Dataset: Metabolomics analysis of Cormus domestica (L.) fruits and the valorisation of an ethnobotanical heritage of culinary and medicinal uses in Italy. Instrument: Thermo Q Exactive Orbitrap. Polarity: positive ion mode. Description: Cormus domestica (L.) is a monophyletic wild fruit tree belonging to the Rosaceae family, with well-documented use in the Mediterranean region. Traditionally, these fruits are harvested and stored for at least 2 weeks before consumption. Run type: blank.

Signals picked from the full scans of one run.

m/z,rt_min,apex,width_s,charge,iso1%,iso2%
313.2732,13.38,4.6e5,8,-,-,-
319.0784,13.38,3.7e5,2,-,-,-
193.0859,13.38,3.6e5,37,-,-,-
188.1642,13.38,3.6e5,22,-,-,-
327.2525,13.38,3.5e5,4,-,-,-
369.3512,13.38,3.8e5,3,-,-,-
292.1984,13.38,3.4e5,7,-,-,-
178.9745,13.38,2.9e5,2,-,-,-
154.0496,13.38,2.8e5,2,-,-,-
192.9718,13.39,2.8e5,13,-,-,-
279.9647,13.40,3.1e5,12,-,-,-
163.9707,13.41,3.9e5,10,-,-,-
163.0751,13.41,3.1e5,6,-,-,-
181.1220,13.41,2.7e5,7,-,-,-
162.9913,13.42,1.4e6,29,-,-,-
280.9611,13.42,1.3e6,15,-,-,-
164.9911,13.42,3.3e5,2,-,-,-
175.9882,13.42,1.6e6,28,-,-,-
163.9835,13.42,3.8e5,4,-,-,-
278.9658,13.42,3.6e5,11,-,-,-
228.1955,13.43,2.8e5,4,-,-,-
169.9902,13.43,2.8e5,3,-,-,-
107.0521,13.44,3.1e5,3,-,-,-
181.0017,13.45,3.2e5,25,-,-,-
188.0077,13.46,6.5e5,28,-,-,-
179.9916,13.46,4.4e5,29,-,-,-
241.9536,13.46,3.0e5,17,-,-,-
175.0961,13.48,4.7e5,13,-,-,-
230.0889,13.48,3.6e5,5,-,-,-
369.3510,13.48,3.1e5,4,-,-,-
120.1017,13.48,2.8e5,2,-,-,-
163.9835,13.48,2.8e5,2,-,-,-
186.0117,13.49,9.2e5,27,-,-,-
152.0084,13.50,2.8e5,4,-,-,-
279.9111,13.51,3.6e5,18,-,-,-
184.9887,13.51,7.4e5,36,-,-,-
161.0097,13.52,1.3e6,37,-,-,-
158.0168,13.52,1.9e6,38,-,-,-
133.9659,13.52,5.5e5,29,-,-,-
102.9475,13.52,3.1e5,20,-,-,-
185.0125,13.53,1.0e6,34,-,-,-
160.0163,13.53,6.0e5,35,-,-,-
189.1118,13.53,2.9e5,7,-,-,-
154.0495,13.53,2.8e5,14,-,-,-
157.0176,13.54,2.2e6,36,-,-,-
105.9710,13.55,4.1e5,39,-,-,-
178.9634,13.56,1.9e6,41,-,-,-
281.9178,13.56,3.5e5,34,-,-,-
97.9685,13.57,3.8e5,58,-,-,-
236.9901,13.58,3.2e5,32,-,-,-
164.9802,13.58,8.3e5,19,-,-,-
189.0046,13.58,6.3e5,30,-,-,-
258.9012,13.59,5.0e5,24,-,-,-
151.9691,13.59,4.0e5,38,-,-,-
160.0128,13.60,1.3e6,39,-,-,-
297.2786,13.61,1.1e6,44,-,-,-
292.1984,13.61,3.2e5,32,-,-,-
319.0784,13.61,3.2e5,3,-,-,-
155.0337,13.61,2.8e5,5,-,-,-
133.0493,13.62,4.0e5,31,-,-,-
153.9921,13.64,3.2e5,24,-,-,-
140.9398,13.72,6.6e5,51,-,-,-
122.9292,13.75,4.5e5,36,-,-,-
161.9726,13.78,3.5e5,43,-,-,-
165.9877,13.90,2.8e5,6,-,-,-
145.9972,13.92,3.1e5,57,-,-,-
125.9860,13.94,1.0e6,3,-,-,-
142.9492,13.95,2.5e6,5,1,15,-
120.9806,13.95,2.4e6,29,-,-,-
137.9798,13.95,1.9e6,5,-,-,-
162.9585,13.95,1.6e6,5,-,-,-
181.9788,13.95,1.6e6,5,-,-,-
126.9813,13.95,1.5e6,5,-,-,-
183.9757,13.95,8.5e5,5,-,-,-
105.9628,13.95,6.3e5,3,-,-,-
107.9597,13.95,4.4e5,3,-,-,-
161.9607,13.95,4.2e5,13,-,-,-
139.9238,13.95,3.6e5,10,-,-,-
149.9716,13.95,3.5e5,42,-,-,-
98.9612,13.95,3.5e5,6,-,-,-
141.9208,13.95,3.0e5,2,-,-,-
109.9586,13.95,3.0e5,4,-,-,-
96.9533,13.95,2.9e5,4,-,-,-
267.2681,13.96,3.2e5,5,-,-,-
125.9860,13.97,1.2e6,5,-,-,-
162.9913,13.99,7.4e5,2,-,-,-
104.1068,14.00,2.9e5,37,-,-,-
217.1048,14.00,2.8e5,18,-,-,-
103.9554,14.06,2.6e6,1,-,-,-
137.9798,14.06,2.4e6,1,-,-,-
153.9482,14.06,2.3e6,2,-,-,-
114.9639,14.06,2.1e6,1,-,-,-
126.9813,14.06,1.3e6,1,-,-,-
126.9366,14.06,1.1e6,1,-,-,-
105.9536,14.06,1.1e6,1,-,-,-
117.9796,14.06,9.9e5,33,-,-,-
94.9551,14.06,9.2e5,1,-,-,-
146.9440,14.06,6.6e5,1,-,-,-
105.9627,14.06,6.5e5,1,-,-,-
128.9335,14.06,5.6e5,1,-,-,-
